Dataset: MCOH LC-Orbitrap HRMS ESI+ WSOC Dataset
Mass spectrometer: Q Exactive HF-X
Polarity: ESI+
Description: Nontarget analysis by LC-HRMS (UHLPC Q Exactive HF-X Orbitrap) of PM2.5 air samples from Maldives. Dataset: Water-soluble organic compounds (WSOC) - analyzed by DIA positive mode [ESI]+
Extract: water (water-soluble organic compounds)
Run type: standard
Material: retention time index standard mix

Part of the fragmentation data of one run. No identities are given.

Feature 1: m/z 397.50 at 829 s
55.0545:0.05  59.0606:1.00  67.0543:0.04  69.0700:0.08  71.0856:0.03  79.0590:0.07  81.0772:0.03  89.0658:0.04  91.0594:0.10  95.0534:0.04  96.0851:0.07  105.0711:0.04  107.0503:0.06  114.0913:0.13  119.0492:0.12  128.9535:0.06  133.0859:0.04  135.0804:0.03  164.9205:0.09  209.1172:0.16  322.2485:0.06  340.2593:0.05

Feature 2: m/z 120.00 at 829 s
53.0025:0.07  53.0389:0.07  55.0545:0.20  58.0290:0.12  58.0654:1.00  59.0494:0.58  59.0606:0.23  59.0732:0.76  60.0446:0.64  62.9292:0.15  65.0387:0.07  67.0543:0.14  69.0336:0.06  69.0700:0.17  79.0590:0.11  81.0773:0.08  91.0594:0.19  95.0535:0.06  95.0647:0.12  98.9875:0.39  100.0791:0.26  118.0863:0.55

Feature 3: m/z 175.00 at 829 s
53.0389:0.17  55.0545:0.47  58.0654:0.26  59.0606:0.34  62.9292:0.76  64.9274:0.36  65.0387:0.24  67.0543:0.23  72.0444:0.16  79.0590:0.18  81.0772:0.23  83.0930:0.73  91.0594:0.38  93.0741:0.17  95.0534:0.21  95.0898:0.19  100.1154:0.33  105.0711:0.17  118.0862:0.74  135.0440:0.31  138.9927:1.00  140.9909:0.45

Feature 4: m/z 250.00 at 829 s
53.0389:0.20  55.0545:0.22  57.0701:0.57  59.0606:1.00  65.0387:0.26  67.0543:0.21  68.0496:0.21  79.0590:0.22  81.0772:0.24  88.0817:0.24  91.0594:0.43  93.0741:0.24  95.0534:0.25  95.0898:0.33  115.0542:0.19  119.0492:0.16  127.0155:0.47  128.1434:0.25  135.0803:0.22  164.9199:0.28  213.1961:0.42  218.2114:0.67

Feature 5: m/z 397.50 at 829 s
55.0545:0.04  59.0606:1.00  67.0543:0.04  69.0700:0.07  71.0856:0.03  79.0590:0.06  81.0772:0.03  89.0658:0.04  91.0594:0.09  96.0851:0.06  101.0620:0.03  105.0711:0.03  107.0504:0.05  114.0914:0.13  119.0492:0.11  128.9535:0.06  133.0859:0.04  149.0234:0.03  164.9206:0.08  209.1173:0.13  322.2488:0.06  340.2594:0.06

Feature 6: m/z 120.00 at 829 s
53.0389:0.07  55.0545:0.17  56.0497:0.07  58.0290:0.10  58.0653:1.00  59.0494:0.54  59.0606:0.25  59.0732:0.79  60.0446:0.57  62.9292:0.19  64.9273:0.09  65.0387:0.09  67.0543:0.13  69.0699:0.11  79.0590:0.12  81.0772:0.07  91.0594:0.17  95.0534:0.07  95.0646:0.13  98.9875:0.42  100.0790:0.24  118.0862:0.62

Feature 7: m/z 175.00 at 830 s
55.0545:0.60  58.0654:0.32  59.0606:0.42  62.9292:0.75  64.9273:0.33  65.0387:0.28  67.0543:0.31  72.0444:0.19  79.0590:0.22  81.0772:0.32  83.0930:0.84  91.0593:0.50  93.0740:0.24  95.0534:0.25  95.0898:0.26  100.1154:0.41  105.0710:0.22  109.1011:0.19  118.0862:0.90  135.0439:0.38  138.9926:1.00  140.9908:0.48

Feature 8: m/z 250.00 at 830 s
53.0389:0.22  55.0545:0.24  57.0701:0.63  59.0606:1.00  65.0387:0.29  67.0543:0.22  68.0495:0.25  79.0590:0.27  81.0772:0.28  88.0816:0.25  91.0593:0.53  93.0741:0.29  95.0534:0.29  95.0898:0.39  115.0542:0.22  127.0154:0.57  128.1433:0.35  135.0803:0.22  164.9197:0.39  195.1854:0.21  213.1960:0.63  218.2113:0.63

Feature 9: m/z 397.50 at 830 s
55.0545:0.05  59.0606:1.00  67.0543:0.04  69.0699:0.07  71.0855:0.04  79.0590:0.07  89.0657:0.04  91.0594:0.09  95.0534:0.03  96.0851:0.07  101.0620:0.03  105.0711:0.03  107.0503:0.04  114.0913:0.14  119.0491:0.10  128.9534:0.06  133.0858:0.04  149.0233:0.03  164.9205:0.09  209.1172:0.10  322.2485:0.05  340.2592:0.06

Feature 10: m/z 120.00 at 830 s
53.0389:0.07  55.0545:0.18  58.0290:0.13  58.0654:1.00  59.0494:0.70  59.0606:0.24  59.0732:0.75  60.0446:0.62  62.9292:0.15  64.9274:0.07  65.0387:0.09  67.0543:0.13  69.0699:0.12  79.0590:0.12  81.0772:0.07  91.0594:0.18  95.0534:0.06  95.0646:0.12  98.9875:0.40  100.0791:0.26  112.0994:0.06  118.0862:0.55

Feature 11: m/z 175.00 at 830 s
51.0233:0.19  55.0545:0.60  58.0654:0.29  59.0606:0.41  62.9292:0.81  64.9274:0.38  65.0387:0.31  67.0543:0.30  72.0444:0.20  79.0590:0.23  81.0772:0.31  83.0930:0.81  91.0594:0.48  93.0741:0.22  95.0534:0.24  95.0898:0.25  100.1154:0.38  105.0711:0.22  118.0862:0.82  135.0440:0.38  138.9927:1.00  140.9909:0.48

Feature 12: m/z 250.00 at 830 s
53.0389:0.20  55.0545:0.23  57.0701:0.55  59.0606:1.00  65.0387:0.24  67.0543:0.22  68.0496:0.26  69.0699:0.18  79.0590:0.22  81.0772:0.26  88.0816:0.19  91.0594:0.44  93.0741:0.23  95.0534:0.26  95.0898:0.36  115.0542:0.19  127.0154:0.47  128.1433:0.35  164.9198:0.39  195.1855:0.21  213.1960:0.62  218.2114:0.43
